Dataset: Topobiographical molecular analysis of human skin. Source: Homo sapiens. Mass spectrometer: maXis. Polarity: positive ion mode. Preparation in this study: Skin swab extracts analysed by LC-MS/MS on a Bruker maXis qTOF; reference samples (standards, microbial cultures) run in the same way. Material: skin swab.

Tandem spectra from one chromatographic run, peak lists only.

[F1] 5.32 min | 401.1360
above 25% of base peak: 105.0332, 112.0453, 129.0502, 142.0980, 143.1094, 177.0918, 179.0890, 191.1371, 193.1240, 197.1203, 201.1106, 201.1389, 237.1033, 243.1232, 255.1155, 269.0281, 283.1895, 293.2101, 299.1636, 300.1582, 306.2581, 338.0799, 342.2013, 345.2865, 351.6700, 365.1062, 367.2405, 368.2471, 369.2244, 374.9116, 380.3088, 398.2021, 399.2206, 399.2626, 399.3024

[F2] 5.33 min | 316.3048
above 25% of base peak: 105.0312, 149.0580
below 25%: 106.0842, 107.0878, 111.1170, 121.1065, 131.1022, 132.8793, 133.1017, 137.0972, 138.9540, 142.9666, 149.0831, 150.0620, 151.1096, 155.1028, 156.1078, 176.1177, 177.0896, 178.0949, 195.1044, 196.0776, 197.1481, 210.0802, 221.1229, 233.1128, 234.1329, 237.1706, 242.1226, 243.1291, 255.2261, 279.1890, 279.2272, 280.2343, 281.2068, 297.1518

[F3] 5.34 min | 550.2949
above 25% of base peak: 115.0738, 273.1673, 315.1776, 401.2126, 402.2158, 515.2827, 533.2892
below 25%: 101.0578, 111.0419, 119.9954, 121.0636, 129.0531, 165.0674, 197.0126, 209.1246, 217.0267, 221.1464, 223.1082, 227.1221, 246.0830, 266.0914, 274.1713, 307.1947, 316.1827, 317.1813, 368.1859, 400.2002, 403.2199, 420.1952, 459.2455, 461.2405, 473.2702, 497.4688, 516.2923, 547.3237, 548.3611

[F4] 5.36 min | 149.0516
above 25% of base peak: 105.0322
below 25%: 106.0357

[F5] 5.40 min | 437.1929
above 25% of base peak: 105.0324, 105.0738, 122.0805, 123.0804, 149.0564, 152.0643, 177.0903, 189.1249, 193.1019, 251.1585, 273.1461, 280.1332, 282.1634, 286.0238, 327.6841, 334.0975, 335.1035, 337.1053, 367.3321, 377.7465, 389.0709, 400.2760, 405.2515, 421.3251, 422.2601, 435.2261
below 25%: 123.0408, 138.0579, 151.0755, 399.0715, 417.0826, 417.2412

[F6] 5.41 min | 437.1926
above 25% of base peak: 105.0326, 119.0847, 122.0771, 139.1135, 149.0589, 169.9979, 177.0886, 185.0459, 193.1572, 197.0785, 213.1228, 214.1689, 226.1297, 231.2015, 235.0922, 235.1481, 239.1423, 257.0405, 278.0872, 314.1790, 334.0881, 335.0927, 341.0989, 367.1873, 387.0421, 399.0797, 417.0848, 419.2344, 428.7316, 434.1932, 435.1831, 435.2629

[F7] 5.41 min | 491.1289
above 25% of base peak: 334.0935
below 25%: 105.0326, 113.0514, 115.0557, 137.0901, 149.0578, 160.9882, 165.0905, 183.1334, 205.0165, 249.0374, 267.0480, 268.1550, 285.0633, 327.0475, 333.1520, 333.6639, 334.1860, 335.0989, 338.1275, 353.0585, 354.0828, 371.0797, 373.0816, 374.1979, 389.0915, 390.0920, 394.2726, 430.1778, 473.3010, 475.1010, 479.7242, 483.1923, 488.7805, 489.2055, 489.2867

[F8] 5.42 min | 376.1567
above 25% of base peak: 149.0579
below 25%: 105.0317, 106.0353, 150.0600

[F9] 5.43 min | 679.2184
above 25% of base peak: 337.1012, 365.1336, 366.1347
below 25%: 105.0328, 135.1163, 160.9831, 163.0735, 198.0118, 201.1293, 232.1123, 235.0658, 245.0644, 282.1066, 282.1433, 316.1237, 334.2125, 338.1056, 339.1159, 350.1990, 357.1459, 360.6789, 364.9468, 367.1419, 379.6810, 391.7067, 407.1789, 417.2256, 443.1813, 469.3300, 493.2388, 510.0615, 514.2640, 524.6360, 580.2598, 603.6661, 677.4017

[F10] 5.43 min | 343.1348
above 25% of base peak: 105.0324, 163.0724
below 25%: 98.9853, 106.0340, 112.9880, 133.1063, 139.1111, 149.0565, 153.0859, 164.0766, 177.0813, 195.1323, 199.1745, 209.1074, 215.1389, 231.2075, 237.1799, 243.8893, 247.2541, 250.9411, 255.2045, 257.1902, 262.2237, 263.2323, 267.1498, 275.2333, 282.0298, 306.1677, 307.1913, 311.2292, 315.1064, 327.0728, 328.0769, 341.1136, 341.1880, 341.2641

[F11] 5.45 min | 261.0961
above 25% of base peak: 95.0843, 99.1119, 109.0966, 123.0793, 125.0969, 135.0770, 137.0901, 139.1087, 143.1009, 149.1244, 153.0894, 177.1721, 185.1538, 189.1113, 191.1398, 205.0363, 215.0806, 217.0766, 223.0548, 238.0656, 243.0858, 243.2116, 244.2123, 245.2199

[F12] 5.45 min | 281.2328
above 25% of base peak: 105.0320, 149.0578
below 25%: 95.0785, 105.0706, 109.0987, 122.0646, 123.1150, 133.1000, 134.1037, 136.9016, 143.1057, 147.1130, 151.1135, 155.1052, 155.1455, 160.0914, 161.1294, 165.1262, 167.1507, 175.1453, 178.9975, 181.1570, 193.1544, 197.1415, 203.1778, 207.1750, 207.2400, 209.2023, 219.2019, 236.2469, 237.2258, 242.8905, 245.2275, 263.2334, 263.2742, 279.1884
